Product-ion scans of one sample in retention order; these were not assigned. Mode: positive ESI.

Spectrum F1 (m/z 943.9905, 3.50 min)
943.990 100
384.229 18
306.062 17
120.065 17
890.740 15
327.078 14
196.108 14
121.098 14
239.146 13
287.142 13
492.267 13
358.241 13
564.521 13
291.163 13

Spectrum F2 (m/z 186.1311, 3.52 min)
163.113 100
186.131 36
140.109 34
121.100 31
81.067 27
139.111 26
97.107 24
95.082 23
145.105 20
160.966 20
181.126 12
167.105 6

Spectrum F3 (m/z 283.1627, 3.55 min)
223.131 100
243.238 18
225.225 17
192.134 15
281.156 12
109.101 11
265.253 11
281.242 11
95.089 11
264.162 11
239.160 10
222.187 10
156.076 9
181.116 9

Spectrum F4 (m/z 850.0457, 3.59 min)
808.000 100
850.042 53
809.007 17
675.986 9
320.921 5
563.973 5
245.936 5
809.988 4
299.937 4
655.963 4
792.739 4
319.928 4
340.912 3
543.949 3

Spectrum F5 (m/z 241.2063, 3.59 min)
117.096 100
130.086 85
203.126 82
223.203 79
123.113 75
177.161 75
223.131 72

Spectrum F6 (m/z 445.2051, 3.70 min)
445.206 100
429.228 17
387.206 16
427.190 16
204.125 15
311.291 15
184.130 13
275.123 10
105.073 10
391.240 10
131.066 10
243.133 9
139.080 9
256.116 9

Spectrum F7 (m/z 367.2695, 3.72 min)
175.129 100
365.137 71
365.241 60
367.275 60
365.200 49
109.105 48
305.198 44
245.154 41
365.104 40
198.135 39
348.225 39
225.114 37
177.072 37
139.050 36

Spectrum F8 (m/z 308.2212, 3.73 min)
291.156 100
248.188 93
187.098 83
161.130 72
216.149 71
247.181 70
274.153 61
157.103 54
258.152 54
204.175 52
234.185 51
290.202 51
102.095 51
292.201 48

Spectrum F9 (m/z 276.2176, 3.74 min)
276.219 100
273.705 21
185.138 20
249.117 17
154.084 11
261.151 11
166.092 11
233.139 11
138.969 3

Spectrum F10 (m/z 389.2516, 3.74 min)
389.253 100
354.269 36
260.153 17
351.150 14
352.234 12
121.062 11
207.135 11
372.265 11
253.148 11
209.117 11
235.091 11
115.077 11
336.244 10
109.067 10

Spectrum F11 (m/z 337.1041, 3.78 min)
337.107 100
335.178 47
313.148 24
120.081 19
164.071 18
311.189 16
319.076 15
125.096 15
319.296 12
318.168 11
289.222 10
221.001 10
277.136 10
319.187 9

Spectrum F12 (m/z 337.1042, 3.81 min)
337.108 100
335.186 56
107.086 19
125.055 19
321.174 17
318.172 17
198.106 16
143.108 16
179.108 16
299.193 16
185.105 15
278.164 15
303.163 15
143.087 15

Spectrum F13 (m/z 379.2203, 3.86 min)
379.223 100
377.202 25
163.060 9
362.214 9
177.092 8
339.191 8
159.118 8
176.105 7
269.058 7
212.129 7
223.168 7
137.098 7
333.189 7
319.176 7

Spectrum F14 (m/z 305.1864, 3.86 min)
245.152 100
246.159 36
139.052 32
183.174 19
268.167 18
247.183 18
225.112 17
154.061 16
278.096 16
189.126 15
95.051 14
233.010 14
109.098 14
194.048 14

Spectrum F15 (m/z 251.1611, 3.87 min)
251.165 100
95.086 7
233.226 6
232.180 6
235.141 5
129.085 4
91.062 2
89.917 2
234.288 2

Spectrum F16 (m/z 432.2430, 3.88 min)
432.245 100
240.101 21
133.088 20
356.120 13
304.116 13
225.009 12
286.108 12
398.162 12
249.155 11
258.110 11
413.208 11
417.226 10
323.174 10
116.068 10

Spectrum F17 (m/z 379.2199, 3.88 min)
379.221 100
83.048 30
346.242 26
187.213 25
175.113 23
151.114 22
161.130 22
217.139 22
343.218 22
281.139 20
377.196 20
141.087 19
343.264 18
362.213 18

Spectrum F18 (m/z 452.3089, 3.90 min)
251.162 100
252.161 63
416.941 50
245.062 49
225.112 44
87.102 41
249.147 38
409.224 37
115.075 37
109.097 36
315.195 35
321.081 34
175.097 33
363.164 32

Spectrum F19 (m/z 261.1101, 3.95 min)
215.164 100
127.115 91
188.144 83
215.139 68
244.233 68
243.240 57
259.128 51
244.863 49

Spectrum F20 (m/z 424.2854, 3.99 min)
405.232 100
156.079 93
247.094 67
295.236 67
329.252 66
245.156 65
275.146 60
422.710 58
295.195 47
350.225 46
366.103 45
420.037 44
223.146 41
376.011 41

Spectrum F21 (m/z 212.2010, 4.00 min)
212.203 100
83.083 12
196.119 10
206.984 9
149.059 9
110.068 8
111.081 6
131.927 6
156.079 5
195.060 5
95.086 4
195.139 4
162.007 3

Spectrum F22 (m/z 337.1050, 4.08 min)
337.109 100
285.150 20
279.193 16
320.217 16
110.073 14
95.048 14
139.060 13
291.065 12
335.222 11
311.184 11
335.183 11
311.057 10
321.210 10
193.124 8

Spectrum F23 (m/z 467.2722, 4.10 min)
467.271 100
465.251 35
449.267 19
429.175 19
450.258 18
449.242 18
350.217 17
217.148 17
193.008 16
193.110 15
93.068 15
103.050 14
99.044 13
303.210 13

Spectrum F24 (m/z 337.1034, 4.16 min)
263.249 100
313.202 75
335.225 73
247.133 70
196.065 66
327.699 66
119.090 64
317.247 60
96.091 58
123.119 58
318.241 58
264.251 54
293.207 50
168.107 49

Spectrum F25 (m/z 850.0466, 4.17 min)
807.998 100
850.049 41
809.011 21
543.969 11
676.001 9
583.965 9
655.983 8
89.058 7
810.010 6
405.156 6
329.981 6
245.932 6
516.613 5
191.072 5

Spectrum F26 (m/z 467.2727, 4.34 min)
467.271 100
465.283 63
227.119 52
449.265 50
121.036 34
303.086 30
341.172 24
224.032 24
121.063 23
291.118 21
316.014 20
123.031 19
451.255 19
269.181 19

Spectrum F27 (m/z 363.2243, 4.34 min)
363.221 100
361.200 32
343.183 15
199.149 14
167.112 14
262.038 12
189.128 12
317.202 12
341.141 12
303.194 11
334.131 10
305.175 9
337.022 9
195.124 8

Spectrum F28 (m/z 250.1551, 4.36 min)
250.156 100
204.155 29
232.078 21
166.058 16
157.010 15
95.080 14
233.125 13
168.142 11
177.139 11
169.121 11
193.042 11
79.922 5

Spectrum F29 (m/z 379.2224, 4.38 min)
379.218 100
121.037 32
377.189 23
377.224 12
271.128 11
361.204 11
175.069 10
325.142 10
209.125 9
136.076 9
227.104 8
236.114 8
249.120 7
219.092 7

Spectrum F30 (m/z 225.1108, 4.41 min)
225.110 100
107.085 16
206.158 15
161.132 13
207.136 10
156.069 10

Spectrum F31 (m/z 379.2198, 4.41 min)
379.223 100
361.205 18
377.202 17
113.032 12
324.198 11
172.059 11
243.049 11
377.235 11
123.042 10
341.265 10
295.199 9
351.142 8
189.134 8
121.043 7

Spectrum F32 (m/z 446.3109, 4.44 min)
156.076 100
444.259 24
136.121 19
428.258 14
333.148 13
111.069 12
167.063 11
330.215 11
157.077 11
135.120 10
405.106 10
158.090 9
173.129 9
353.202 9

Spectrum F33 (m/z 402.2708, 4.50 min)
226.215 100
340.277 86
385.271 80
240.227 65
248.235 61
257.228 58
151.109 55
179.165 55
369.227 52
162.064 49
149.100 48
87.042 46
119.091 45
344.115 45

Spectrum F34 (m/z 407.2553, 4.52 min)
407.253 100
121.039 13
405.272 9
231.135 9
405.236 8
95.049 7
99.057 5
306.220 4
107.083 4
404.977 4
390.311 4
334.219 4
387.228 4
139.047 4

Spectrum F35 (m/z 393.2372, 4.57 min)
393.236 100
375.224 26
259.174 11
101.065 11
111.039 9
373.241 9
151.032 9
121.037 9
391.207 9
377.258 8
163.145 8
177.172 8
330.192 7
376.223 7

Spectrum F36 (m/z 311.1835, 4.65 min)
311.183 100
293.216 12
281.181 8
274.130 6
249.216 6
295.228 6
309.147 6
233.199 6
309.109 6
293.087 5
309.219 5
161.126 4

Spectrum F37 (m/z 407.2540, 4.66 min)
407.255 100
405.250 16
139.050 14
129.094 5
389.248 5
390.285 4
79.053 4
145.099 4
355.224 4
405.153 4
216.184 3
159.115 3
254.145 3
287.206 3

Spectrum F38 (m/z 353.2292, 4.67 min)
353.232 100
168.096 17
270.175 17
154.093 14
225.168 14
91.057 13
293.185 12
351.211 12
282.157 12
95.083 11
276.227 11
111.083 11
165.130 11
173.078 11

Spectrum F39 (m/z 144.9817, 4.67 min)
144.980 100
121.965 71
84.038 22
103.952 20
122.971 14

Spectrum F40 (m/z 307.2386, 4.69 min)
264.235 100
265.253 28
182.131 27
181.135 27
173.137 26
120.097 25
131.084 23
152.110 22
289.254 21
229.203 19
234.184 18
238.104 17
273.183 17
107.083 16

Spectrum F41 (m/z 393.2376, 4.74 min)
393.237 100
375.228 40
121.042 19
139.048 17
335.224 12
211.151 10
376.233 10
345.131 10
312.270 9
133.100 9
185.073 9
93.050 8
219.080 8
280.138 8

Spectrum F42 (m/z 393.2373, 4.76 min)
393.238 100
149.024 35
376.228 23
391.215 21
121.041 19
93.070 17
159.082 17
175.147 15
122.043 15
261.191 14
311.189 14
356.251 14
187.147 14
168.042 13

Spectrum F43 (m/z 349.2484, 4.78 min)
289.225 100
347.223 75
121.100 54
349.248 49
165.092 41
290.225 39
149.139 38
111.977 37
163.144 37
334.235 32
209.155 30
156.072 30
230.203 28
252.097 25

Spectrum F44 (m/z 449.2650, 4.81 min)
449.263 100
447.289 33
121.040 21
447.251 19
431.260 18
432.261 15
431.283 11
122.050 11
125.080 10
168.065 10
236.197 9
191.100 8
267.099 8
271.165 8

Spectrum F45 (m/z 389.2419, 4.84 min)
389.245 100
371.232 27
387.239 15
163.039 12
387.287 11
122.043 10
353.177 9
113.062 8
219.092 8
369.254 8
370.259 7
223.129 7
329.101 7
173.072 7

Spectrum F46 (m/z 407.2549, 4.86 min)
407.252 100
389.244 36
121.042 11
390.240 6
349.275 4
149.132 3
194.085 3
144.114 3
159.119 3
405.269 2
204.135 2
233.180 2
322.203 2
311.244 2

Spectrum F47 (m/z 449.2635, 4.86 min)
449.262 100
431.287 41
91.054 31
272.171 26
335.052 18
387.253 18
447.268 18
171.092 18
99.079 17
447.292 15
283.066 14
257.211 14
123.106 14
197.073 14

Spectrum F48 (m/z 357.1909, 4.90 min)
357.190 100
254.250 76
255.250 31
193.165 16
183.170 16
275.144 13
141.094 11
297.157 11
229.197 10
341.242 10
116.073 10
139.050 9
323.291 9
355.237 9

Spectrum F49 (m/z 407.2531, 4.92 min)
407.254 100
389.247 10
248.239 5
390.250 4
331.262 4
121.040 3
107.089 2
341.259 2
123.047 2
405.232 2
215.184 2
156.063 2
168.139 2
224.162 2

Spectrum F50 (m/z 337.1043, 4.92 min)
335.213 100
319.199 96
317.236 85
291.156 69
151.033 65
223.148 56
121.045 55
273.252 53
291.259 51
93.071 49
275.192 48
335.187 46
259.204 45
171.138 44

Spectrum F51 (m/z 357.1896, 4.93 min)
254.250 100
341.243 46
357.189 43
159.078 32
99.047 18
355.269 16
123.081 15
333.187 15
230.024 14
183.180 14
114.078 13
91.054 13
179.102 12
284.191 12

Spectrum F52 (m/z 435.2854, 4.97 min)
435.283 100
130.103 13
416.288 13
377.197 12
389.226 11
392.305 10
327.043 10
239.186 10
219.106 9
111.120 9
155.108 9
400.216 9
139.044 9
362.202 9

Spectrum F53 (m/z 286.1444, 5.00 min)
286.147 100
201.057 24
202.055 22
240.227 15
239.209 13
249.233 12
223.171 10
250.190 10
269.269 10
168.178 10
284.157 10
247.061 10
207.173 10
270.208 9

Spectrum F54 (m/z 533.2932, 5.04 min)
533.297 100
531.360 38
531.304 35
315.162 32
513.324 28
273.179 27
143.031 25
313.064 25
346.212 24
292.173 24
301.177 24
315.090 23
248.073 23
420.243 23

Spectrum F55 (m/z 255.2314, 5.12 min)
255.234 100
219.206 91
135.114 69
202.169 55
211.172 52
181.152 51
97.103 50
171.133 49
138.825 48
173.073 47
83.087 46
237.214 44
238.221 43
115.071 42

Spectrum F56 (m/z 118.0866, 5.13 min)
118.086 100
118.072 35
117.091 15
118.377 13
118.271 4

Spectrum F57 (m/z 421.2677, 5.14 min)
421.268 100
419.243 17
403.266 14
139.051 11
121.044 9
169.124 9
151.076 9
109.103 8
296.092 8
251.080 8
236.193 7
93.044 7
366.239 7
229.193 7

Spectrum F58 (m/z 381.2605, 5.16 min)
248.136 100
379.259 98
207.106 87
193.124 81
191.109 77
321.066 76
151.108 73
365.239 69
229.127 64
328.228 64
347.143 62
345.171 60
379.210 60
308.086 58

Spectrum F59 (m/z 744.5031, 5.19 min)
330.297 100
268.264 57
269.264 38
371.328 36
437.188 27
294.280 24
741.649 21
312.286 21
744.499 18
372.335 17
438.199 17
415.211 15
432.237 14
742.657 12

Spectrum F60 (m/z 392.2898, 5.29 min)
392.295 100
149.025 27
156.074 22
157.080 15
330.240 15
373.229 15
347.177 13
98.097 13
255.182 12
98.058 12
183.964 11
388.155 11
364.216 11
277.144 11

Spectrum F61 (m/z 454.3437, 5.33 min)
454.343 100
408.333 17
166.064 8
381.329 8
272.216 5
320.231 4
247.132 4
156.078 4
180.075 3
318.242 3
137.137 3
93.056 3
243.185 3
216.146 3

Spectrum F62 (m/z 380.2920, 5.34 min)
380.294 100
156.078 24
139.078 23
149.100 21
259.162 21
246.143 20
195.101 19
193.197 19
319.226 18
362.293 17
363.193 17
229.946 17
243.208 16
209.073 16

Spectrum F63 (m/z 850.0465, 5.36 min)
808.002 100
850.053 42
675.976 27
809.001 19
563.975 9
543.970 7
319.943 7
245.935 6
431.949 6
451.955 5
309.170 5
846.561 5
503.956 5
318.304 5

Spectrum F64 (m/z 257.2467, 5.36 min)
111.079 100
238.222 92
141.128 61
159.081 57
238.185 49
222.092 44
148.935 23

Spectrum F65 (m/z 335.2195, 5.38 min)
335.216 100
333.206 40
167.082 24
319.285 19
111.120 15
151.069 12
212.164 11
313.200 11
305.124 10
252.088 10
277.100 9
279.083 9
301.168 9
190.015 9

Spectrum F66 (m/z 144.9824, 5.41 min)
144.980 100
121.966 85
125.972 22

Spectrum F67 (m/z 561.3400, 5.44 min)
561.335 100
345.200 50
559.328 50
288.287 37
337.102 28
345.225 28
292.197 27
387.215 23
406.252 22
559.365 21
301.291 20
329.163 20
110.104 18
541.293 18

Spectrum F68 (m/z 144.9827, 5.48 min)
144.981 100
121.966 93
131.960 13
122.969 8

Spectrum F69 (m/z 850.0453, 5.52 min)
808.005 100
850.053 35
675.987 13
809.001 13
655.973 9
563.977 6
227.926 5
523.952 5
848.427 5
847.427 4
228.911 4
437.191 4
829.513 4
257.156 4

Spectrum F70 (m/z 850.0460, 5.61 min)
808.001 100
850.050 36
809.004 19
563.964 11
675.983 10
543.971 6
245.942 6
317.945 5
693.983 5
319.937 4
299.925 4
339.942 4
359.949 3
234.971 3

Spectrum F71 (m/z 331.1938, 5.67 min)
271.205 100
253.214 63
329.214 37
272.203 27
101.057 24
203.195 24
109.100 20
99.042 18
311.261 17
273.226 17
163.157 16
255.230 16
149.136 16
216.101 14

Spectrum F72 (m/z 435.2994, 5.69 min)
121.041 100
418.268 78
419.306 74
226.975 72
400.258 65
158.093 60
199.166 56
100.047 49
132.088 49
201.110 46
109.102 45
231.104 44
417.274 44
156.085 42

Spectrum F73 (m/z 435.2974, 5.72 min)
417.275 100
121.040 73
418.279 38
305.255 36
272.215 30
115.042 29
101.060 28
311.227 28
291.205 27
191.106 27
122.045 27
217.090 27
229.191 26
433.358 26

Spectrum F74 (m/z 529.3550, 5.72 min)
483.207 100
513.329 92
526.385 68
386.227 52
511.311 51
145.092 50
357.226 50
147.117 49
471.307 49
404.224 48
138.085 46
287.164 46
218.013 45
327.183 45

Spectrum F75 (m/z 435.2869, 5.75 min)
435.288 100
121.039 20
418.280 18
148.124 14
211.102 14
433.294 14
388.167 14
163.103 14
193.123 13
433.261 12
111.114 11
126.053 11
149.095 11
244.179 11

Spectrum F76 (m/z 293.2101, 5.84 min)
291.185 100
141.106 77
251.234 77
275.213 69
125.093 68
166.094 61
203.090 60
247.175 60
276.201 60
277.235 60
107.082 57
173.134 57
261.220 56
240.181 54

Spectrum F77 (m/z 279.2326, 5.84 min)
279.235 100
109.100 27
219.212 22
147.117 21
195.138 20
166.132 19
190.131 19
219.119 18
261.220 17
95.049 17
244.212 16
150.142 15
277.223 15
187.138 15

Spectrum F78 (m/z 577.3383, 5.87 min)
577.333 100
237.115 32
176.113 28
225.119 26
206.127 25
522.353 23
183.101 21
118.080 21
189.128 21
133.086 19
175.106 19
195.108 19
281.173 19
296.232 19

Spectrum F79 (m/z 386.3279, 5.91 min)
386.331 100
133.065 62
251.132 32
317.283 14
308.270 13
182.082 12
111.079 12
367.216 11
384.282 11
203.927 10
252.135 10
181.133 9
183.112 9
230.184 9

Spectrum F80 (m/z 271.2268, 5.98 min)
235.204 100
85.104 71
111.118 68
155.141 66
137.135 58
109.104 57
225.254 56
97.068 53
225.218 47
108.089 46
253.211 45
163.153 43
206.204 43
100.086 39

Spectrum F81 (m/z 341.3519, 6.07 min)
341.349 100
296.293 68
163.075 50
297.298 16
163.151 11
106.047 9
307.268 7
296.257 7
240.235 6
189.162 6
141.057 6
105.034 5
263.163 5
301.119 4

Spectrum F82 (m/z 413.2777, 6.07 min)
413.276 100
95.084 10
121.101 10
154.929 10
343.212 9
121.042 8
133.108 8
96.086 7
336.226 7
137.132 7
189.162 6
398.336 6
312.287 6
133.072 6

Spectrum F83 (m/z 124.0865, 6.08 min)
124.087 100
123.962 22
124.264 4

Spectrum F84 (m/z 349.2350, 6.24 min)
349.232 100
331.255 34
176.157 25
332.261 22
347.229 18
312.282 18
123.120 17
261.188 16
109.100 16
257.200 15
161.131 13
273.218 13
177.123 13
209.114 12

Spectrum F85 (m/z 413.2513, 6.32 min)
413.251 100
333.302 4
151.097 4
313.269 2
256.238 2
411.236 1
310.211 1
171.122 1
295.221 1
411.280 1
132.065 1
119.084 1
152.092 1
241.186 1

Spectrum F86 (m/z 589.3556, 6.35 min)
589.350 100
531.344 15
587.375 8
335.181 5
407.240 4
307.246 4
326.165 4
311.223 4
329.210 4
408.189 4
257.218 4
363.155 3
585.350 3
293.185 3

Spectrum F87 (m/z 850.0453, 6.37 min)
807.996 100
850.049 33
675.980 15
809.004 11
245.935 6
655.971 4
583.970 4
228.904 4
319.925 4
299.924 4
809.990 4
193.096 3
315.940 3
251.165 3

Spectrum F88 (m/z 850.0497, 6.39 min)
808.003 100
850.053 35
808.996 18
675.974 12
451.959 5
245.932 5
655.984 5
249.911 5
111.080 4
497.214 4
319.936 4
676.983 4
808.916 4
416.938 3

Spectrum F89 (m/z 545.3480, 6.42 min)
545.344 100
329.208 21
543.333 18
343.227 15
529.375 11
180.089 9
288.176 8
197.159 7
270.066 7
93.066 7
387.245 7
201.167 7
211.212 6
407.304 6

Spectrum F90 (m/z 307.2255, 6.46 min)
307.223 100
305.269 12
271.244 9
181.127 8
95.085 7
274.194 7
305.206 6
245.230 6
195.068 5
93.066 5
107.070 5
305.145 5
191.143 5
195.049 5

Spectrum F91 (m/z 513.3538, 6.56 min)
513.352 100
511.342 12
397.270 6
327.202 3
155.103 3
345.255 2
249.144 2
340.199 2
89.063 2
247.167 2
289.181 2
97.101 2
411.223 2
304.272 2

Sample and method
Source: Homo sapiens
Instrument: maXis
Study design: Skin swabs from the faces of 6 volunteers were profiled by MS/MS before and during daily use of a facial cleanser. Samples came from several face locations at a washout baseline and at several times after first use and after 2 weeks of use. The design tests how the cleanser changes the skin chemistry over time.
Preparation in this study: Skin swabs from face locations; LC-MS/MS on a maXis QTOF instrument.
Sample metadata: time: day 14, 0 hours after use; material: facial skin swab; treatment: Colgate facial cleanser
Data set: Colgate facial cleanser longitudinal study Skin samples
